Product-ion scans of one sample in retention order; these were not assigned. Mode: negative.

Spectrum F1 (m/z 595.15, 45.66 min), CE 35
MAJOR, >20%: m/z 271.07,323.01,449.02,450.03
MODERATE, 5-20%: m/z 324.11,501.02
MINOR, <5%: m/z 220.99,271.94,475.05,524.79,526.55

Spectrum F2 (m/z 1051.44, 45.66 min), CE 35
MAJOR, >20%: m/z 617.22,635.24,668.10,709.97,779.08
MODERATE, 5-20%: m/z 618.34,711.04,727.83,780.25,1005.28,1006.22,1007.31
MINOR, <5%: m/z 636.26,669.20

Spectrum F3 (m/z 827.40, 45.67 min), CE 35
MAJOR, >20%: m/z 645.57,766.43,767.71,769.04,779.12,781.22
MODERATE, 5-20%: m/z 746.94,759.79,765.56,780.15,782.24,794.06,796.27,808.42

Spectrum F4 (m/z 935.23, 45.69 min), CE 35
MAJOR, >20%: m/z 271.02,500.96,543.09,662.91
MODERATE, 5-20%: m/z 433.01,474.95,584.98,627.00,644.92,886.95
MINOR, <5%: m/z 391.04,483.13,726.01,889.02

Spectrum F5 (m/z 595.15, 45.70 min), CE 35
MAJOR, >20%: m/z 270.99,323.00,448.99
MODERATE, 5-20%: m/z 272.10,324.11,450.10,475.01,501.06
MINOR, <5%: m/z 221.02,524.73,526.84

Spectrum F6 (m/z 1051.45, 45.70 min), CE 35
MAJOR, >20%: m/z 617.17,635.26,668.04,710.01,779.00
MODERATE, 5-20%: m/z 506.89,524.84,618.32,636.26,669.01,711.04,727.85,1005.33,1007.17

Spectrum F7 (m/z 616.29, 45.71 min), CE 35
MAJOR, >20%: m/z 306.02
MODERATE, 5-20%: m/z 254.09,271.94,307.07,568.90,571.06
MINOR, <5%: m/z 210.15,287.92,322.98,546.72,548.43,581.28,592.26,597.11

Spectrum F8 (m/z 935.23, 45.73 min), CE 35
MAJOR, >20%: m/z 271.08,501.04,543.12,662.99
MODERATE, 5-20%: m/z 391.12,433.08,501.96,585.08,626.99,644.96,725.01,726.05,886.94,889.05

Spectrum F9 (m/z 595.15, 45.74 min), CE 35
MAJOR, >20%: m/z 271.03,322.97,448.99
MODERATE, 5-20%: m/z 324.06,450.03,501.01,524.77
MINOR, <5%: m/z 220.99,271.91,305.09,526.77,547.54,549.08,550.98

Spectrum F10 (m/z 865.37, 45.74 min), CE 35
MAJOR, >20%: m/z 659.19
MODERATE, 5-20%: m/z 660.26,668.04,710.01,819.11,820.78
MINOR, <5%: m/z 507.00,524.93,597.16,617.13,641.13,669.14,817.32,821.99

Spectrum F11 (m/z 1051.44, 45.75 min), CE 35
MAJOR, >20%: m/z 617.21,635.22,668.08,710.00,779.11,1005.27
MODERATE, 5-20%: m/z 506.88,524.84,618.24,669.18,711.06,727.83,1006.24,1007.19

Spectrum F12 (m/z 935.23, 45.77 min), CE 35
MAJOR, >20%: m/z 500.99,543.00,645.02,662.93
MODERATE, 5-20%: m/z 271.04,433.09,501.99,585.08,627.13,664.10,725.06,886.80,888.09,889.29

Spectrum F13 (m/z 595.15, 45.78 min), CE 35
MAJOR, >20%: m/z 271.02,323.03,449.14
MODERATE, 5-20%: m/z 221.01,304.11,324.10,450.03,501.14,524.84,525.79,526.83,549.22
MINOR, <5%: m/z 284.97,430.93

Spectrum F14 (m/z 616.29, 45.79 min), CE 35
MAJOR, >20%: m/z 305.97
MODERATE, 5-20%: m/z 272.02,307.08
MINOR, <5%: m/z 254.10,288.12,570.83,598.10

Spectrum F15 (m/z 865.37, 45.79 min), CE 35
MAJOR, >20%: m/z 659.18,668.04
MODERATE, 5-20%: m/z 660.09,709.94,817.55,818.46,819.17,820.25,821.04,845.00
MINOR, <5%: m/z 507.05,669.16,710.87,822.06

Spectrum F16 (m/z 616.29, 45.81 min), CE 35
MAJOR, >20%: m/z 305.98
MODERATE, 5-20%: m/z 254.06,272.12,307.00
MINOR, <5%: m/z 287.23,288.07,569.90,570.98,597.90

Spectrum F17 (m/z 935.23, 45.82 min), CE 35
MAJOR, >20%: m/z 501.08,543.07,662.95,889.08
MODERATE, 5-20%: m/z 271.09,432.93,475.00,585.24,645.03,724.95,726.14,887.73,890.12,891.10

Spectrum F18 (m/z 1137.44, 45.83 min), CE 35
MAJOR, >20%: m/z 1092.69,1093.31
MODERATE, 5-20%: m/z 631.29,658.98,821.18,857.33,1041.25,1042.24,1090.27,1091.13
MINOR, <5%: m/z 820.46,1049.34,1081.39,1118.36

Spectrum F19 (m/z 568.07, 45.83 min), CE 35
MAJOR, >20%: m/z 347.89
MODERATE, 5-20%: m/z 207.01,304.06,348.89,498.76,500.75,522.14,546.14
MINOR, <5%: m/z 271.13,499.85,520.04,521.06,523.06,544.82

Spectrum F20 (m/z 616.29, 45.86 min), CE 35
MAJOR, >20%: m/z 305.98
MODERATE, 5-20%: m/z 272.10,288.14,307.00,571.00
MINOR, <5%: m/z 209.98,253.96,287.03,462.87,471.09,546.63,568.99,570.05,572.25

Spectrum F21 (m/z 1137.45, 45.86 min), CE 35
MAJOR, >20%: m/z 1093.05
MODERATE, 5-20%: m/z 821.24,857.19,1041.31,1090.17,1091.19
MINOR, <5%: m/z 631.32,659.06,1016.18,1042.25,1081.32,1089.23

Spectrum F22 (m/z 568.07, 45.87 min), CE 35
MAJOR, >20%: m/z 347.86
MODERATE, 5-20%: m/z 207.05,304.04,323.10,499.01,500.67,506.27,520.76,544.74
MINOR, <5%: m/z 483.86,508.77,521.91,550.63,558.14

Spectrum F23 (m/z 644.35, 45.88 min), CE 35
MAJOR, >20%: m/z 566.24,584.19,585.11,598.05
MODERATE, 5-20%: m/z 323.17,479.99,481.34,497.32,513.18,567.13,596.64,598.86,627.11
MINOR, <5%: m/z 574.94

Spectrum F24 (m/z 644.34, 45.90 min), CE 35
MAJOR, >20%: m/z 566.15,584.19,585.26,597.97
MODERATE, 5-20%: m/z 497.29,567.24,596.74,599.20,626.47
MINOR, <5%: m/z 466.00,466.96,498.13,512.87,621.89

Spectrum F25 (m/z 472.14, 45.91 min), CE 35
MAJOR, >20%: m/z 351.06
MODERATE, 5-20%: m/z 271.08,352.16
MINOR, <5%: m/z 326.96,327.99,426.91

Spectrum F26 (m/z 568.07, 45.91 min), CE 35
MAJOR, >20%: m/z 347.84
MODERATE, 5-20%: m/z 207.05,303.94,521.79,544.92
MINOR, <5%: m/z 347.13,348.86,500.28,508.73,509.97,510.91,520.82,523.00,549.33

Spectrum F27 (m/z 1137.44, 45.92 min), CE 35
MAJOR, >20%: m/z 1093.14
MODERATE, 5-20%: m/z 821.09,857.30,858.28,1041.06,1042.25,1090.24,1091.20,1092.35
MINOR, <5%: m/z 659.15,1014.76,1081.47,1089.01,1094.14

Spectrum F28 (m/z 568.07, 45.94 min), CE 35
MAJOR, >20%: m/z 207.06,347.81
MODERATE, 5-20%: m/z 304.06,348.84,500.87,510.98,522.00,544.63
MINOR, <5%: m/z 219.06,241.05,270.97,407.09,500.18,545.42

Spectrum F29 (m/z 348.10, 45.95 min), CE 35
MAJOR, >20%: m/z 207.03,290.80,304.06
MODERATE, 5-20%: m/z 208.08,305.07
MINOR, <5%: m/z 281.00,291.91,292.85

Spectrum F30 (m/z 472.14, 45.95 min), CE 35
MAJOR, >20%: m/z 351.06
MODERATE, 5-20%: m/z 271.12,352.14
MINOR, <5%: m/z 326.90,328.05,404.69,426.96

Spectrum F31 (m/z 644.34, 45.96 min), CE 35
MAJOR, >20%: m/z 566.13,584.05,585.22,597.97
MODERATE, 5-20%: m/z 465.90,480.02,481.02,567.06,576.68,596.82,599.21
MINOR, <5%: m/z 270.98,490.02,493.12

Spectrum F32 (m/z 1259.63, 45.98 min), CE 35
MAJOR, >20%: m/z 934.45,1035.96,1095.35,1097.36,1139.24,1165.50,1169.56,1212.22,1213.60,1214.57,1215.51,1216.35,1239.43,1243.08

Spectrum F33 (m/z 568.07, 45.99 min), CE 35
MAJOR, >20%: m/z 207.06,304.08,347.85
MODERATE, 5-20%: m/z 323.00,500.77,521.80,545.04
MINOR, <5%: m/z 271.22,324.34,432.33,510.94,520.96,524.63,548.46

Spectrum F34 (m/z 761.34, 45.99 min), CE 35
MAJOR, >20%: m/z 271.02
MODERATE, 5-20%: m/z 272.01,345.08,489.04,547.13,597.27,713.39,714.36,715.25,716.11,717.11,740.80
MINOR, <5%: m/z 598.26,639.16

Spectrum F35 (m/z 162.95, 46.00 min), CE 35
MAJOR, >20%: m/z 124.84,162.94
MODERATE, 5-20%: m/z 125.90,126.90
MINOR, <5%: m/z 115.95,118.86,121.90,127.99,129.93

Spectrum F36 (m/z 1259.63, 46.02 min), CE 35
MAJOR, >20%: m/z 1093.52,1212.09,1213.17,1214.06
MODERATE, 5-20%: m/z 841.40,984.09,1035.13,1053.40,1054.33,1135.39,1215.37,1221.39,1238.62,1240.02

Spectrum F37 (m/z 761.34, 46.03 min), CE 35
MAJOR, >20%: m/z 271.06
MODERATE, 5-20%: m/z 271.97,345.34,489.23,597.36,599.18,713.72,715.09,717.06
MINOR, <5%: m/z 295.01,581.08,696.05,718.03,737.77

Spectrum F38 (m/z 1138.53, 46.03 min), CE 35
MAJOR, >20%: m/z 1092.26
MODERATE, 5-20%: m/z 1093.18,1094.25
MINOR, <5%: m/z 821.24,858.25,1041.52,1042.20,1049.10,1090.21,1091.18

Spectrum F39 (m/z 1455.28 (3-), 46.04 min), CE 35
MAJOR, >20%: m/z 1412.94,1416.00,1416.72,1417.72,1418.99,1422.20,1423.07,1426.05,1427.04,1428.12,1429.19,1433.12,1433.89,1434.58

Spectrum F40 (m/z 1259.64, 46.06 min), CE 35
MAJOR, >20%: m/z 847.40,862.25,1097.42,1122.72,1135.53,1136.55,1169.97,1185.93,1211.54,1212.44,1213.33,1214.15,1215.26,1241.22

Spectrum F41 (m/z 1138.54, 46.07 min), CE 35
MAJOR, >20%: m/z 1092.33
MODERATE, 5-20%: m/z 1042.14,1091.72,1093.24,1094.27
MINOR, <5%: m/z 821.19,858.24,887.06,930.68,1041.17,1049.08,1050.41

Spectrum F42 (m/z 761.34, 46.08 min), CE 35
MAJOR, >20%: m/z 271.11
MODERATE, 5-20%: m/z 272.18,345.32,713.07,714.14,715.05,717.25
MINOR, <5%: m/z 489.26,599.25,701.37,716.23,719.42,739.13,741.30

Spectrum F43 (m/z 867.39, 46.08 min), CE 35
MAJOR, >20%: m/z 661.26
MODERATE, 5-20%: m/z 668.05,709.99,823.03
MINOR, <5%: m/z 507.00,524.56,642.92,659.33,662.25,669.04,711.04,821.17,822.36

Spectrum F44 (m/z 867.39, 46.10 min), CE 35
MAJOR, >20%: m/z 661.21
MODERATE, 5-20%: m/z 668.15,709.99,822.86
MINOR, <5%: m/z 506.92,524.96,619.30,643.25,662.24,669.11,710.82

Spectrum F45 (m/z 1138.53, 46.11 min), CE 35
MAJOR, >20%: m/z 1092.43
MODERATE, 5-20%: m/z 887.03,1090.30,1091.79,1093.51,1094.31
MINOR, <5%: m/z 683.00,821.07,888.11,931.01,1041.32,1042.26,1048.91,1050.25

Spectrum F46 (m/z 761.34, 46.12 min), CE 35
MAJOR, >20%: m/z 270.97
MODERATE, 5-20%: m/z 271.97,345.10,489.06,597.28,599.06,713.15,714.03,714.99,716.03,717.21,718.31,742.20
MINOR, <5%: m/z 743.48

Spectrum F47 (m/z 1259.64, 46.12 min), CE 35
MAJOR, >20%: m/z 1052.42,1068.68,1095.58,1169.31,1180.38,1188.86,1196.34,1210.96,1212.00,1213.19,1215.12,1216.09,1225.91,1234.36

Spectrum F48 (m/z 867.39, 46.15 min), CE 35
MAJOR, >20%: m/z 661.24
MODERATE, 5-20%: m/z 643.23,668.16,710.09,823.00
MINOR, <5%: m/z 506.96,619.37,662.27,669.23,711.25,821.12,822.27

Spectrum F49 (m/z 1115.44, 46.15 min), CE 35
MAJOR, >20%: m/z 661.22,1027.09,1070.97
MODERATE, 5-20%: m/z 601.20,619.21,643.18,703.15,822.92,865.00,1008.71,1026.34,1067.75,1068.95
MINOR, <5%: m/z 1095.72

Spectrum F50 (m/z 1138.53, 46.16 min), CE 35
MAJOR, >20%: m/z 1092.32,1093.25,1094.15
MODERATE, 5-20%: m/z 821.07,887.07,888.10,1042.30,1089.97
MINOR, <5%: m/z 683.16,929.24,1041.46,1048.94,1050.24,1091.23

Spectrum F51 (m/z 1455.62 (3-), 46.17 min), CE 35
MAJOR, >20%: m/z 1412.78,1416.32,1417.13,1419.39,1421.45,1422.83,1426.09,1427.23,1428.21,1428.99,1432.87,1433.62,1434.44,1435.32

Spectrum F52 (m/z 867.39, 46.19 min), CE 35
MAJOR, >20%: m/z 661.20
MODERATE, 5-20%: m/z 617.25,668.19,709.94,821.08,823.03
MINOR, <5%: m/z 506.97,524.93,619.26,643.02,669.14,819.04,822.23,847.16

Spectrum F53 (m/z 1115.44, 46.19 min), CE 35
MAJOR, >20%: m/z 661.23,1027.01,1070.82
MODERATE, 5-20%: m/z 619.17,643.13,703.08,822.85,864.68,865.32,1009.02,1026.22,1069.45
MINOR, <5%: m/z 805.30,1068.42

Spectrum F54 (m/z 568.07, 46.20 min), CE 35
MAJOR, >20%: m/z 347.81
MODERATE, 5-20%: m/z 206.98,304.04,499.09,521.84,525.21,544.72,546.26
MINOR, <5%: m/z 271.05,500.19,500.81,507.22,520.63,524.38

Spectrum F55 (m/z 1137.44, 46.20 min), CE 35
MAJOR, >20%: m/z 821.01,1092.45,1093.14
MODERATE, 5-20%: m/z 857.19,887.16,930.91,1041.25,1047.50,1048.62,1081.35,1089.27,1090.15,1091.23
MINOR, <5%: m/z 631.39

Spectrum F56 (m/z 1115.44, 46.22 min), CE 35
MAJOR, >20%: m/z 661.25,1027.17,1070.91
MODERATE, 5-20%: m/z 619.30,643.22,703.33,822.84,865.12,1009.11,1069.22
MINOR, <5%: m/z 966.81,1028.35,1071.78,1095.07

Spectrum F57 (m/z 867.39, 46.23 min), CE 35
MAJOR, >20%: m/z 617.19,618.18,661.37,668.02,710.00,820.88,822.90
MODERATE, 5-20%: m/z 524.90,619.13,660.70,669.13,819.78,821.96,847.09

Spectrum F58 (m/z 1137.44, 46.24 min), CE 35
MAJOR, >20%: m/z 821.08,1093.12
MODERATE, 5-20%: m/z 857.38,887.08,1041.21,1042.22,1090.31,1091.28
MINOR, <5%: m/z 659.19,682.99,725.22,1048.05,1049.12,1089.36

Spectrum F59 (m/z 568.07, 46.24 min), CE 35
MAJOR, >20%: m/z 347.95,525.09
MODERATE, 5-20%: m/z 207.03,271.09,304.05,347.25,520.87,544.54,546.21
MINOR, <5%: m/z 415.64,500.97,506.21,508.90,521.86

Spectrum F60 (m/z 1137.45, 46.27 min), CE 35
MAJOR, >20%: m/z 821.10,1093.04
MODERATE, 5-20%: m/z 857.12,886.97,1041.15,1091.20
MINOR, <5%: m/z 631.27,659.34,1042.21,1048.34,1081.47,1089.32,1090.16,1117.90

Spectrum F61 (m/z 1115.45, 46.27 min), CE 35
MAJOR, >20%: m/z 661.15,865.06,966.91,1026.65,1027.27,1067.19,1069.12,1070.84
MODERATE, 5-20%: m/z 601.17,619.26,642.90,703.23,823.27,1097.20

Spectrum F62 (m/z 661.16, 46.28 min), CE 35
MAJOR, >20%: m/z 599.35,600.35
MODERATE, 5-20%: m/z 498.95,515.13,601.37,615.24,616.34
MINOR, <5%: m/z 500.05,516.18,591.97,623.01

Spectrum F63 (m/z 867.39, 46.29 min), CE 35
MAJOR, >20%: m/z 617.17,618.16,619.33,661.38,668.03,709.99,820.90,822.07,823.12
MODERATE, 5-20%: m/z 507.12,524.84,660.59,669.08,847.14

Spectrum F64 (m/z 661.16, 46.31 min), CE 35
MAJOR, >20%: m/z 599.28,600.33
MODERATE, 5-20%: m/z 499.08,515.02,601.34,615.27,616.24
MINOR, <5%: m/z 353.10,500.09,516.16,592.01

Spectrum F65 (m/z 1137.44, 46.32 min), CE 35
MAJOR, >20%: m/z 821.04,1093.11
MODERATE, 5-20%: m/z 659.26,857.37,1019.37,1041.20,1081.50,1089.43,1090.34,1091.31,1092.36
MINOR, <5%: m/z 631.29,858.27,1047.23

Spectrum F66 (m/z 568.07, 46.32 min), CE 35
MAJOR, >20%: m/z 347.95,525.14
MODERATE, 5-20%: m/z 207.03,270.95,303.97,500.90,520.43,521.80,544.84,546.25
MINOR, <5%: m/z 218.77,347.33,415.86,506.44

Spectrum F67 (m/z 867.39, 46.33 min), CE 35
MAJOR, >20%: m/z 617.15,618.45,619.30,661.26,710.05,820.97,822.93
MODERATE, 5-20%: m/z 506.93,659.18,668.07,669.14,822.04,847.05,848.15

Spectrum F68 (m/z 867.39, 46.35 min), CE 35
MAJOR, >20%: m/z 619.29,823.07
MODERATE, 5-20%: m/z 601.25,617.28,618.56,661.32,668.18,709.95,820.97,822.32
MINOR, <5%: m/z 524.81,710.91,846.94,848.01

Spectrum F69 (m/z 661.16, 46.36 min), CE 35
MAJOR, >20%: m/z 515.02,599.30,600.32
MODERATE, 5-20%: m/z 498.96,500.09,516.17,601.34,615.24
MINOR, <5%: m/z 353.09,591.74,602.43,613.26,616.33

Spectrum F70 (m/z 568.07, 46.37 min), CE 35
MAJOR, >20%: m/z 347.97
MODERATE, 5-20%: m/z 206.95,304.08,500.96,520.89,525.05,544.89
MINOR, <5%: m/z 348.93,486.80,508.89,521.93,522.82,523.57,550.32

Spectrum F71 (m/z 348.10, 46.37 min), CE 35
MAJOR, >20%: m/z 206.92,290.83,304.01,304.98
MODERATE, 5-20%: m/z 208.01,292.84
MINOR, <5%: m/z 209.00,280.98,291.84,306.03

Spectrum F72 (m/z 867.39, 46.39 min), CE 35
MAJOR, >20%: m/z 619.24,822.86
MODERATE, 5-20%: m/z 601.33,661.23
MINOR, <5%: m/z 617.26,668.18,709.97,820.89,822.10

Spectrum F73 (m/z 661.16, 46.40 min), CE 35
MAJOR, >20%: m/z 498.94,515.02,599.34,600.31
MODERATE, 5-20%: m/z 500.07,516.12,601.39
MINOR, <5%: m/z 353.12,496.98,613.21,615.13

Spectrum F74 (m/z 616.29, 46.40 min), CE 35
MAJOR, >20%: m/z 305.98
MODERATE, 5-20%: m/z 254.00,307.07
MINOR, <5%: m/z 271.11,272.04,287.92,568.91,573.20

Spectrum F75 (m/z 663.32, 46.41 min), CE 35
MAJOR, >20%: m/z 498.95,499.95,514.99,516.11,601.47,616.90
MODERATE, 5-20%: m/z 353.07,455.30,497.09,500.97,517.09,600.86,602.38,616.30

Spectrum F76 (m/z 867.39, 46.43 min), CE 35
MAJOR, >20%: m/z 619.22,822.86
MODERATE, 5-20%: m/z 661.25
MINOR, <5%: m/z 601.20,620.21,668.05,710.03

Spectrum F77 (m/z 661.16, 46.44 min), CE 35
MAJOR, >20%: m/z 499.01,515.01,599.28,600.28
MODERATE, 5-20%: m/z 500.10,516.08,601.31
MINOR, <5%: m/z 353.04,480.97,496.96,614.65

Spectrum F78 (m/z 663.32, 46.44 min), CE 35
MAJOR, >20%: m/z 498.95,499.99,514.98,516.10,601.34,616.77
MODERATE, 5-20%: m/z 353.09,455.16,497.00,516.99,602.36
MINOR, <5%: m/z 480.95,501.05,593.81

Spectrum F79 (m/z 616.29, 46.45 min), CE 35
MAJOR, >20%: m/z 305.99
MODERATE, 5-20%: m/z 272.01,307.16,571.15
MINOR, <5%: m/z 254.05,271.16,546.88,568.63,569.78,572.28

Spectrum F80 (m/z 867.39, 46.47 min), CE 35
MAJOR, >20%: m/z 619.20,822.92
MODERATE, 5-20%: m/z 601.30,661.29
MINOR, <5%: m/z 668.06,710.03,847.11

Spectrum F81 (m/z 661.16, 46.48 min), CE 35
MAJOR, >20%: m/z 499.01,515.04,599.33,600.34
MODERATE, 5-20%: m/z 353.08,500.07,516.10,601.33
MINOR, <5%: m/z 480.95,497.05,591.98

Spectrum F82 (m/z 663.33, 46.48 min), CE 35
MAJOR, >20%: m/z 499.01,499.96,515.00,516.00,601.39
MODERATE, 5-20%: m/z 353.13,496.98,501.02,517.04,602.51,616.30,616.98
MINOR, <5%: m/z 481.03,600.39

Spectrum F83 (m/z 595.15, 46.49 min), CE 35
MAJOR, >20%: m/z 271.04,323.03
MODERATE, 5-20%: m/z 272.02,324.08,534.27
MINOR, <5%: m/z 177.02,524.85,526.80,535.34

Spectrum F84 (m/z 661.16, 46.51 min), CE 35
MAJOR, >20%: m/z 499.00,515.01,599.30,600.36
MODERATE, 5-20%: m/z 353.02,500.09,516.10,601.35
MINOR, <5%: m/z 496.94,591.85,602.47

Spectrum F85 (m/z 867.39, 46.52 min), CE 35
MAJOR, >20%: m/z 619.27,822.89
MODERATE, 5-20%: m/z 601.26,661.20,668.05,710.07
MINOR, <5%: m/z 507.06,524.71,620.21,821.10

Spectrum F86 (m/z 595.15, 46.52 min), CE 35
MAJOR, >20%: m/z 271.03,323.03
MODERATE, 5-20%: m/z 272.12
MINOR, <5%: m/z 324.07,534.04

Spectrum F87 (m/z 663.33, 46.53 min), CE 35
MAJOR, >20%: m/z 498.98,500.02,515.05,516.12
MODERATE, 5-20%: m/z 353.15,501.09,601.25,616.83
MINOR, <5%: m/z 480.92,497.02,517.06,594.20,602.36

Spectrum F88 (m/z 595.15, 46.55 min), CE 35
MAJOR, >20%: m/z 270.98,323.00
MODERATE, 5-20%: m/z 272.01
MINOR, <5%: m/z 324.10

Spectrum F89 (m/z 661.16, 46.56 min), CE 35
MAJOR, >20%: m/z 498.99,514.98,599.28,600.29
MODERATE, 5-20%: m/z 499.98,515.97,601.37
MINOR, <5%: m/z 353.08,496.95,592.89,613.71

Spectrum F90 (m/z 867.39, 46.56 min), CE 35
MAJOR, >20%: m/z 619.20,822.87
MODERATE, 5-20%: m/z 506.99,601.26,661.13,668.10,669.15,709.83
MINOR, <5%: m/z 524.80,620.22,711.08,819.31,821.11,848.05

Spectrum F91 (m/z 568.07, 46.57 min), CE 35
MAJOR, >20%: m/z 347.75
MODERATE, 5-20%: m/z 207.05,304.04,520.76,544.61
MINOR, <5%: m/z 219.05,270.73,327.01,348.83,499.00,500.58,522.97,524.51,549.19

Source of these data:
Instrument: Thermo Scientific LTQ FT
